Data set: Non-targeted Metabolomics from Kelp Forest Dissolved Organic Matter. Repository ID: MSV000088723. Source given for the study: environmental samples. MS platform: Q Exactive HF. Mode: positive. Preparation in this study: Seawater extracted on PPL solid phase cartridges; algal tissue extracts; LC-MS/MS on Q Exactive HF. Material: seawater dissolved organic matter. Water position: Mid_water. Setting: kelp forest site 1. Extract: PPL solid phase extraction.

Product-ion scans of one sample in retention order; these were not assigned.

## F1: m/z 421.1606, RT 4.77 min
{"mz_values": [74.0970, 251.0817, 269.0911, 293.0905, 311.0987, 325.1176, 343.1277, 357.1422, 385.1382, 403.1487],
 "intensity_values": [8, 35, 9, 12, 12, 100, 59, 9, 33, 20]}

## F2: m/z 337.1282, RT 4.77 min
{"mz_values": [185.0964, 189.0907, 203.1063, 213.0911, 217.0851, 231.1006, 259.0968, 277.1090, 305.1058, 337.1258],
 "intensity_values": [55, 74, 64, 57, 84, 84, 73, 61, 57, 100]}

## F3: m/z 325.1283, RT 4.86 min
{"mz_values": [159.0806, 177.0914, 187.0754, 191.0701, 201.0909, 205.0860, 219.1008, 233.0801, 247.0971, 325.1246],
 "intensity_values": [67, 65, 70, 61, 67, 100, 81, 61, 76, 72]}

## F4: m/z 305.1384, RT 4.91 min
{"mz_values": [143.0857, 157.1016, 171.1166, 185.0961, 199.1114, 202.0860, 217.0836, 245.1197, 259.1327, 305.1415],
 "intensity_values": [56, 75, 57, 72, 70, 58, 57, 75, 55, 100]}

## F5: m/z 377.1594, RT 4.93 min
{"mz_values": [74.0971, 197.0965, 211.1119, 229.0854, 239.1060, 271.0963, 271.1335, 299.1286, 317.1442, 359.2329],
 "intensity_values": [46, 44, 44, 44, 46, 45, 49, 49, 48, 100]}

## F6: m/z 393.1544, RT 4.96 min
{"mz_values": [199.1115, 213.0918, 227.1066, 241.1225, 255.1011, 269.1170, 315.1228, 333.1368, 361.1326, 393.1582],
 "intensity_values": [38, 42, 52, 39, 49, 39, 38, 39, 36, 100]}

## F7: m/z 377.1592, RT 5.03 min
{"mz_values": [74.0971, 211.1115, 225.0906, 239.1059, 243.0998, 257.0817, 257.1183, 271.0978, 271.1337, 299.1288],
 "intensity_values": [93, 96, 98, 87, 86, 90, 90, 100, 85, 95]}

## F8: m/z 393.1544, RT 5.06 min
{"mz_values": [185.0961, 213.0909, 227.1073, 241.0867, 255.1022, 269.1180, 301.1091, 315.1237, 361.1350, 393.1588],
 "intensity_values": [38, 38, 50, 38, 42, 41, 38, 52, 38, 100]}

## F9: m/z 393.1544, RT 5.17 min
{"mz_values": [185.0960, 199.1119, 213.0914, 227.1064, 241.1221, 255.1016, 273.1128, 287.1280, 315.1231, 393.1597],
 "intensity_values": [39, 39, 40, 53, 38, 52, 43, 49, 45, 100]}

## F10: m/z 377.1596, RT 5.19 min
{"mz_values": [201.0913, 211.1116, 215.1057, 239.1071, 243.1007, 257.1185, 271.1334, 299.1285, 317.1412, 345.1419],
 "intensity_values": [51, 57, 56, 67, 58, 58, 49, 63, 51, 100]}

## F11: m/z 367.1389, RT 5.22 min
{"mz_values": [173.0961, 187.0753, 201.0911, 215.1067, 229.0858, 243.1013, 247.0966, 261.1120, 289.1071, 367.1357],
 "intensity_values": [61, 61, 100, 67, 79, 67, 71, 58, 79, 100]}

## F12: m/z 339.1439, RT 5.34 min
{"mz_values": [159.0806, 173.0963, 187.1120, 191.1065, 201.0911, 215.1066, 219.1014, 247.0966, 261.1119, 339.1424],
 "intensity_values": [60, 84, 54, 55, 100, 61, 75, 64, 80, 66]}

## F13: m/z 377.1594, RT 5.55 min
{"mz_values": [211.1124, 215.1067, 239.1071, 243.1019, 257.1172, 271.1335, 285.1128, 299.1291, 317.1402, 377.1641],
 "intensity_values": [52, 48, 49, 57, 54, 54, 49, 49, 53, 100]}

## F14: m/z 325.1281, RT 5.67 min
{"mz_values": [159.0804, 163.0756, 173.0961, 177.0912, 187.0753, 191.1065, 205.0856, 219.1010, 233.0796, 247.0964],
 "intensity_values": [75, 59, 61, 80, 81, 72, 100, 99, 72, 61]}

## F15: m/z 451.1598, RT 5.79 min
{"mz_values": [74.0970, 196.1336, 197.0961, 197.1369, 253.1221, 267.1021, 285.1132, 327.1222, 419.1343, 451.1532],
 "intensity_values": [56, 59, 24, 45, 24, 27, 26, 22, 23, 100]}

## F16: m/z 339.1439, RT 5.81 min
{"mz_values": [159.0810, 173.0962, 187.0756, 201.0912, 219.1012, 229.0863, 233.1167, 247.0968, 261.1125, 339.1414],
 "intensity_values": [80, 85, 59, 100, 85, 64, 70, 79, 77, 57]}

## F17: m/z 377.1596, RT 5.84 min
{"mz_values": [121.0650, 197.0967, 211.1116, 215.1069, 229.1230, 257.1169, 271.1324, 285.1121, 299.1276, 377.1634],
 "intensity_values": [73, 55, 55, 48, 59, 66, 58, 51, 61, 100]}

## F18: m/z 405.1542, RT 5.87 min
{"mz_values": [69.0706, 74.0971, 199.1115, 211.1123, 239.1060, 267.1020, 285.1122, 299.1270, 327.1196, 405.1500],
 "intensity_values": [29, 35, 20, 27, 26, 22, 26, 26, 21, 100]}

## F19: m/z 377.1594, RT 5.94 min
{"mz_values": [197.0969, 229.1223, 239.1068, 243.1017, 253.1216, 257.1169, 271.1324, 285.1120, 299.1273, 377.1634],
 "intensity_values": [58, 58, 70, 58, 56, 68, 82, 59, 63, 100]}

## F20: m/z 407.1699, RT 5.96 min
{"mz_values": [74.0970, 173.0960, 213.0910, 227.1071, 241.0878, 241.1213, 255.1022, 269.1174, 287.1288, 329.1385],
 "intensity_values": [63, 64, 81, 100, 67, 83, 71, 93, 66, 65]}

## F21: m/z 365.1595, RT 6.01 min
{"mz_values": [185.0962, 199.1118, 213.0911, 227.1071, 231.1012, 241.1226, 245.1175, 259.1333, 287.1284, 365.1637],
 "intensity_values": [75, 76, 74, 84, 69, 70, 88, 80, 82, 100]}

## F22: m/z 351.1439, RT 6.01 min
{"mz_values": [157.1012, 185.0961, 203.1065, 213.0914, 217.0859, 231.1016, 245.1172, 259.0961, 273.1116, 351.1417],
 "intensity_values": [52, 67, 53, 67, 56, 82, 57, 55, 58, 100]}

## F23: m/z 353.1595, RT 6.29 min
{"mz_values": [159.0807, 173.0961, 187.0757, 187.1116, 201.0912, 215.1068, 219.1010, 243.1016, 261.1124, 275.1275],
 "intensity_values": [52, 69, 53, 71, 70, 100, 57, 59, 61, 57]}

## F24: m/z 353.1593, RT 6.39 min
{"mz_values": [163.0753, 173.0959, 187.1119, 201.0912, 215.1066, 219.1012, 233.1173, 261.1127, 275.1282, 353.1579],
 "intensity_values": [17, 23, 19, 19, 26, 15, 19, 19, 17, 100]}

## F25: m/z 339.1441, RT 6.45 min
{"mz_values": [159.0805, 173.0964, 187.0754, 201.0916, 205.0858, 219.1016, 229.0857, 233.1163, 247.0968, 339.1422],
 "intensity_values": [60, 56, 68, 75, 54, 78, 43, 44, 71, 100]}

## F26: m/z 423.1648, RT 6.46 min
{"mz_values": [74.0969, 197.0966, 225.0914, 239.1061, 243.1023, 257.1171, 271.0964, 285.1116, 299.1275, 423.1627],
 "intensity_values": [40, 28, 34, 27, 31, 33, 26, 38, 30, 100]}

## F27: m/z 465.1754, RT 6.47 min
{"mz_values": [74.0970, 107.0860, 109.0653, 173.0961, 197.0961, 239.1076, 267.1013, 271.0958, 281.1162, 465.1710],
 "intensity_values": [47, 20, 20, 22, 20, 21, 20, 21, 23, 100]}

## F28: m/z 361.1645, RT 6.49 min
{"mz_values": [199.1118, 213.0909, 227.1064, 241.0863, 241.1227, 255.1380, 269.1175, 283.1333, 301.1443, 361.1675],
 "intensity_values": [53, 68, 64, 54, 76, 62, 45, 53, 51, 100]}

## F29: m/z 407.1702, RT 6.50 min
{"mz_values": [74.0969, 213.0913, 213.1262, 227.1066, 241.1223, 255.1014, 269.1171, 287.1278, 329.1370, 407.1745],
 "intensity_values": [36, 38, 33, 50, 49, 35, 52, 44, 37, 100]}

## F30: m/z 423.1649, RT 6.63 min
{"mz_values": [74.0969, 215.1067, 225.0910, 229.1227, 243.1024, 257.1169, 271.0972, 285.1122, 299.1283, 423.1602],
 "intensity_values": [43, 31, 30, 30, 27, 32, 30, 44, 26, 100]}

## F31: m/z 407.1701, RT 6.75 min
{"mz_values": [227.1071, 241.1220, 255.1016, 255.1328, 269.1168, 283.1325, 287.1273, 297.1116, 315.1222, 407.1733],
 "intensity_values": [37, 45, 41, 36, 52, 35, 36, 38, 38, 100]}

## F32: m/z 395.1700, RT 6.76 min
{"mz_values": [201.0914, 211.1126, 215.1069, 229.1221, 243.1016, 257.1172, 285.1125, 303.1228, 317.1385, 395.1739],
 "intensity_values": [55, 40, 55, 52, 57, 66, 47, 50, 49, 100]}

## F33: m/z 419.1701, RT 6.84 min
{"mz_values": [57.0705, 71.0861, 74.0971, 85.1017, 149.0235, 218.0131, 253.1219, 299.1274, 341.1360, 419.1660],
 "intensity_values": [30, 52, 49, 31, 48, 25, 30, 25, 25, 100]}

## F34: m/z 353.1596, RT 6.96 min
{"mz_values": [159.0806, 173.0963, 187.0755, 187.1115, 201.0911, 215.1069, 233.1169, 243.1022, 261.1127, 275.1283],
 "intensity_values": [70, 92, 67, 72, 92, 100, 75, 65, 83, 66]}

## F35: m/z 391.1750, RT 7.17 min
{"mz_values": [74.0971, 211.1115, 225.1271, 239.1063, 253.1221, 271.1321, 285.1482, 313.1429, 331.1534, 391.1790],
 "intensity_values": [40, 38, 43, 39, 43, 41, 43, 46, 44, 100]}

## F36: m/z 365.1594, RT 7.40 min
{"mz_values": [185.0959, 199.1117, 203.1067, 213.0913, 227.1070, 231.1013, 245.1171, 273.1122, 305.1388, 365.1561],
 "intensity_values": [48, 53, 42, 46, 52, 45, 54, 56, 42, 100]}

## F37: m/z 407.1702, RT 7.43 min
{"mz_values": [199.1116, 213.0914, 227.1069, 241.1220, 255.1017, 269.1176, 287.1276, 297.1114, 315.1223, 407.1668],
 "intensity_values": [31, 29, 37, 41, 33, 46, 29, 28, 30, 100]}

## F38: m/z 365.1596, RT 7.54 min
{"mz_values": [171.1172, 185.0961, 199.1117, 213.0910, 217.1226, 227.1066, 231.1012, 245.1169, 273.1120, 365.1567],
 "intensity_values": [44, 51, 43, 43, 40, 51, 39, 42, 46, 100]}

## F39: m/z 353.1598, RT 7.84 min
{"mz_values": [145.1013, 173.0961, 187.1118, 201.0913, 205.1222, 215.1068, 233.1154, 243.1017, 261.1119, 353.1574],
 "intensity_values": [38, 71, 48, 53, 44, 66, 48, 39, 62, 100]}

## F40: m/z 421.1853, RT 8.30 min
{"mz_values": [74.0971, 107.0855, 119.0853, 135.0803, 173.0959, 213.1273, 241.1216, 269.1167, 283.1324, 421.1832],
 "intensity_values": [31, 20, 25, 20, 21, 22, 22, 27, 25, 100]}

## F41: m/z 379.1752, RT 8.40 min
{"mz_values": [133.1013, 171.1163, 173.0966, 199.1119, 213.1279, 227.1070, 241.1232, 259.1332, 287.1283, 379.1731],
 "intensity_values": [29, 29, 35, 42, 32, 37, 36, 40, 44, 100]}

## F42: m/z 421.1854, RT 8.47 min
{"mz_values": [74.0969, 107.0858, 119.0858, 199.1125, 227.1070, 241.1221, 269.1165, 283.1327, 329.1379, 421.1792],
 "intensity_values": [39, 24, 26, 24, 23, 26, 29, 26, 23, 100]}

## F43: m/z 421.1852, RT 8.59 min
{"mz_values": [74.0970, 95.0857, 157.1012, 171.1161, 227.1061, 241.1219, 269.1169, 283.1315, 329.1372, 421.1811],
 "intensity_values": [25, 13, 13, 13, 17, 18, 14, 15, 13, 100]}

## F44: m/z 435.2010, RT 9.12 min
{"mz_values": [74.0970, 93.0704, 107.0857, 121.1013, 133.1017, 135.0802, 145.1014, 157.1013, 220.2172, 435.1981],
 "intensity_values": [44, 16, 17, 17, 20, 15, 19, 22, 19, 100]}

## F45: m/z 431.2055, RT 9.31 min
{"mz_values": [74.0969, 95.0861, 107.0860, 119.0857, 147.0800, 157.1012, 171.1169, 217.9349, 371.1867, 431.2043],
 "intensity_values": [34, 18, 22, 21, 16, 16, 15, 24, 15, 100]}

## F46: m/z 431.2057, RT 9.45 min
{"mz_values": [74.0970, 81.0704, 93.0703, 95.0858, 119.0859, 121.1016, 133.1016, 135.0807, 149.0959, 431.2032],
 "intensity_values": [29, 12, 14, 14, 16, 15, 15, 12, 12, 100]}

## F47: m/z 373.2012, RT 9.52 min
{"mz_values": [95.0861, 119.0858, 183.1170, 218.2732, 253.1238, 253.1580, 267.1376, 281.1534, 313.1802, 373.2059],
 "intensity_values": [36, 32, 33, 35, 34, 34, 38, 42, 49, 100]}

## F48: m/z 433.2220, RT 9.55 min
{"mz_values": [71.0861, 74.0971, 81.0702, 95.0856, 105.0701, 119.0855, 133.1009, 217.8662, 239.1423, 433.2173],
 "intensity_values": [17, 38, 19, 22, 17, 19, 20, 31, 17, 100]}

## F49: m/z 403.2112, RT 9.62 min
{"mz_values": [74.0970, 95.0860, 107.0857, 119.0863, 133.1012, 145.1014, 217.9312, 283.1330, 371.1844, 403.2149],
 "intensity_values": [20, 21, 19, 26, 20, 19, 25, 21, 20, 100]}

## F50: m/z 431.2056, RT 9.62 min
{"mz_values": [74.0970, 81.0705, 83.0498, 93.0703, 95.0862, 107.0858, 119.0858, 121.1012, 123.0808, 157.1017],
 "intensity_values": [100, 65, 54, 92, 72, 68, 70, 63, 69, 63]}

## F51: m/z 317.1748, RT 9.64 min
{"mz_values": [159.1170, 169.1010, 183.1171, 197.1321, 225.1273, 243.1374, 257.1172, 257.1531, 285.1479, 317.1732],
 "intensity_values": [43, 42, 61, 54, 47, 56, 56, 86, 48, 100]}

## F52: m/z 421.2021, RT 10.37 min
{"mz_values": [57.0706, 74.0968, 81.0703, 105.0701, 119.0855, 133.1012, 149.0959, 213.1251, 303.3374, 421.1982],
 "intensity_values": [8, 13, 9, 5, 7, 10, 6, 5, 6, 100]}

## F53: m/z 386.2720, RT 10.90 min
{"mz_values": [57.0705, 74.0970, 216.8033, 386.2703],
 "intensity_values": [20, 100, 10, 5]}

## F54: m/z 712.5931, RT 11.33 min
{"mz_values": [57.0706, 74.0970, 109.9709, 192.0238, 303.3290],
 "intensity_values": [11, 100, 4, 3, 5]}

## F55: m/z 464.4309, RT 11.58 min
{"mz_values": [57.0705, 74.0970, 130.1330, 217.2150, 217.2405, 269.1428, 272.9565, 303.3268, 306.8397, 324.7421],
 "intensity_values": [11, 100, 6, 11, 22, 5, 5, 10, 5, 7]}

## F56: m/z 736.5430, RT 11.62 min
{"mz_values": [57.0706, 74.0971, 142.1588, 220.2461, 220.2695, 383.1360, 439.2011, 495.2677, 551.3262],
 "intensity_values": [13, 100, 10, 4, 4, 4, 7, 10, 7]}

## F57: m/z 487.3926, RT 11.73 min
{"mz_values": [57.0705, 74.0970, 220.0443, 480.9328],
 "intensity_values": [9, 100, 11, 5]}

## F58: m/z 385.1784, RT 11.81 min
{"mz_values": [240.8342, 243.0691, 244.8428, 253.8908, 303.3193, 303.3547, 323.8689, 329.8516, 344.0047, 385.1778],
 "intensity_values": [5, 5, 4, 5, 14, 4, 4, 4, 5, 100]}

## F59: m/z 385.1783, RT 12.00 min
{"mz_values": [202.7670, 303.3400, 385.1787],
 "intensity_values": [4, 6, 100]}

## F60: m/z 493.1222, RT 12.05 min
{"mz_values": [62.9400, 74.0972, 219.0476, 219.0708, 296.3123, 316.8760, 348.9535, 357.1469, 398.1732],
 "intensity_values": [4, 11, 11, 6, 3, 4, 4, 100, 4]}

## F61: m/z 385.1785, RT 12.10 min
{"mz_values": [74.0970, 83.9639, 303.3271, 385.1785],
 "intensity_values": [10, 4, 10, 100]}

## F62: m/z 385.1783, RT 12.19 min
{"mz_values": [74.0972, 224.1396, 275.8646, 303.3244, 385.1801],
 "intensity_values": [6, 5, 4, 11, 100]}

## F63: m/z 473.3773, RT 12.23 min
{"mz_values": [54.0166, 57.0705, 74.0970, 364.2104],
 "intensity_values": [7, 13, 100, 6]}

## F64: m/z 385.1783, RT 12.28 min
{"mz_values": [66.9444, 100.8563, 125.1186, 129.8442, 208.8288, 216.9298, 216.9564, 227.1531, 303.3298, 385.1797],
 "intensity_values": [5, 5, 5, 5, 4, 24, 13, 4, 11, 100]}

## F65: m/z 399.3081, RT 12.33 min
{"mz_values": [74.0971, 358.1493, 399.3092],
 "intensity_values": [8, 11, 100]}

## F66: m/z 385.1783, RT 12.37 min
{"mz_values": [174.0773, 303.3334, 364.4026, 385.1792],
 "intensity_values": [6, 8, 5, 100]}

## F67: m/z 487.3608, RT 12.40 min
{"mz_values": [74.0970, 243.2503, 424.9457, 460.6505, 487.3618],
 "intensity_values": [20, 4, 4, 4, 100]}

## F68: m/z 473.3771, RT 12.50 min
{"mz_values": [74.0970, 148.1938, 303.3274, 414.1510],
 "intensity_values": [100, 9, 15, 11]}

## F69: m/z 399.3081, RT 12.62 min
{"mz_values": [74.0971, 216.8755, 303.3282, 358.1474, 399.3094],
 "intensity_values": [5, 27, 8, 5, 100]}

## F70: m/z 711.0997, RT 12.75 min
{"mz_values": [74.0969, 90.9770, 158.9646, 303.3438, 371.1625, 412.1930, 439.1505, 507.1364],
 "intensity_values": [4, 6, 4, 3, 100, 5, 28, 3]}

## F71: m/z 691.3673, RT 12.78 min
{"mz_values": [52.9117, 217.7490, 571.4149, 691.3679],
 "intensity_values": [4, 23, 18, 100]}

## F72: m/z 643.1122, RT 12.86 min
{"mz_values": [90.9771, 371.1624, 412.1906, 439.1468],
 "intensity_values": [10, 100, 4, 12]}

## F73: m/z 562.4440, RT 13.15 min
{"mz_values": [74.0970, 217.8082, 236.1814, 334.2344, 562.4473],
 "intensity_values": [7, 21, 5, 16, 100]}

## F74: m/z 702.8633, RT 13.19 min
{"mz_values": [74.0970, 90.9772, 132.8930, 158.9641, 226.9514, 371.1584],
 "intensity_values": [6, 69, 4, 61, 100, 5]}

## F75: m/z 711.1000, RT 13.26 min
{"mz_values": [90.9769, 158.9633, 217.8804, 303.3259, 371.1627, 412.1894, 439.1516],
 "intensity_values": [6, 3, 11, 4, 100, 4, 25]}

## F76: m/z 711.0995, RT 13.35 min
{"mz_values": [90.9770, 217.2449, 303.3298, 371.1626, 371.2166, 408.4832, 439.1487, 700.7691],
 "intensity_values": [7, 19, 6, 100, 5, 3, 18, 3]}

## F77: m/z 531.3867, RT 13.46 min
{"mz_values": [216.9768, 217.0035, 327.1034, 531.3884],
 "intensity_values": [22, 13, 6, 100]}

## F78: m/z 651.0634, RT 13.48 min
{"mz_values": [58.0097, 90.9772, 142.9382, 158.9642, 226.9519, 311.1263, 352.1519, 379.1128, 447.0990],
 "intensity_values": [3, 23, 20, 8, 5, 100, 3, 24, 7]}

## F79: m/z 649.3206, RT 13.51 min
{"mz_values": [226.0298, 251.1271, 303.3132, 529.3707, 649.3221],
 "intensity_values": [3, 3, 6, 22, 100]}

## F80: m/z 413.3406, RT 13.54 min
{"mz_values": [57.0705, 74.0970, 217.8359, 240.2733, 303.3311, 372.1669],
 "intensity_values": [7, 100, 13, 3, 6, 12]}

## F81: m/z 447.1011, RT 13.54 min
{"mz_values": [90.9771, 114.0527, 142.9387, 311.1261],
 "intensity_values": [11, 3, 45, 100]}

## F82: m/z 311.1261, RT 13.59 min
{"mz_values": [80.0173, 142.9386, 161.8935, 303.3344, 311.1266],
 "intensity_values": [3, 100, 3, 4, 52]}

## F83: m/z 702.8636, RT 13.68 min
{"mz_values": [90.9771, 158.9642, 226.9516, 362.9251],
 "intensity_values": [85, 75, 100, 6]}

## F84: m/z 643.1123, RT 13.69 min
{"mz_values": [74.0971, 90.9772, 164.0031, 303.3342, 371.1625, 439.1508],
 "intensity_values": [11, 17, 4, 6, 100, 14]}

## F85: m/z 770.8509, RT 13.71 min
{"mz_values": [74.0969, 90.9771, 146.0677, 158.9642, 217.0460, 226.9517, 303.3448, 362.9260, 371.1627, 386.0874],
 "intensity_values": [8, 69, 4, 60, 22, 100, 4, 9, 4, 4]}

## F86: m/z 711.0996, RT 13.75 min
{"mz_values": [90.9769, 157.0377, 158.9632, 220.8198, 371.1627, 371.2159, 439.1509, 627.2800],
 "intensity_values": [12, 4, 5, 3, 100, 4, 23, 3]}

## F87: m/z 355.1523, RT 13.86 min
{"mz_values": [91.0578, 142.9387, 185.9364, 355.1531],
 "intensity_values": [4, 50, 3, 100]}

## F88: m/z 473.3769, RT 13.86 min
{"mz_values": [69.9089, 74.0970, 303.3383],
 "intensity_values": [6, 100, 14]}

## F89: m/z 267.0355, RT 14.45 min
{"mz_values": [73.0474, 91.0578, 225.0432, 227.0231, 229.0015, 247.0129, 251.0041, 252.9828, 265.0191, 267.0351],
 "intensity_values": [100, 89, 7, 12, 35, 7, 9, 26, 24, 17]}

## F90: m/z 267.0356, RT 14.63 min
{"mz_values": [73.0474, 91.0579, 227.0229, 229.0015, 240.9476, 247.0140, 251.0056, 252.9831, 265.0198, 267.0355],
 "intensity_values": [100, 88, 9, 31, 6, 6, 9, 27, 19, 19]}

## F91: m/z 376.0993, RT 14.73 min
{"mz_values": [66.9379, 190.8596, 266.9999, 269.0148, 271.0311, 285.0097],
 "intensity_values": [5, 7, 9, 100, 32, 37]}

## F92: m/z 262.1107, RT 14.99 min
{"mz_values": [73.0474, 91.0578, 98.9477, 219.9637, 221.0846, 239.0949, 247.2037],
 "intensity_values": [42, 44, 3, 11, 8, 100, 4]}

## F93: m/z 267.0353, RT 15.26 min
{"mz_values": [73.0474, 91.0578, 225.0422, 227.0220, 229.0013, 247.0130, 251.0052, 252.9832, 265.0196, 267.0352],
 "intensity_values": [100, 86, 5, 9, 33, 7, 8, 27, 21, 20]}

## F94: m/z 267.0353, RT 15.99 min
{"mz_values": [73.0474, 91.0578, 211.0272, 227.0226, 229.0016, 247.0121, 251.0050, 252.9832, 265.0199, 267.0354],
 "intensity_values": [100, 91, 7, 10, 37, 6, 8, 27, 22, 24]}
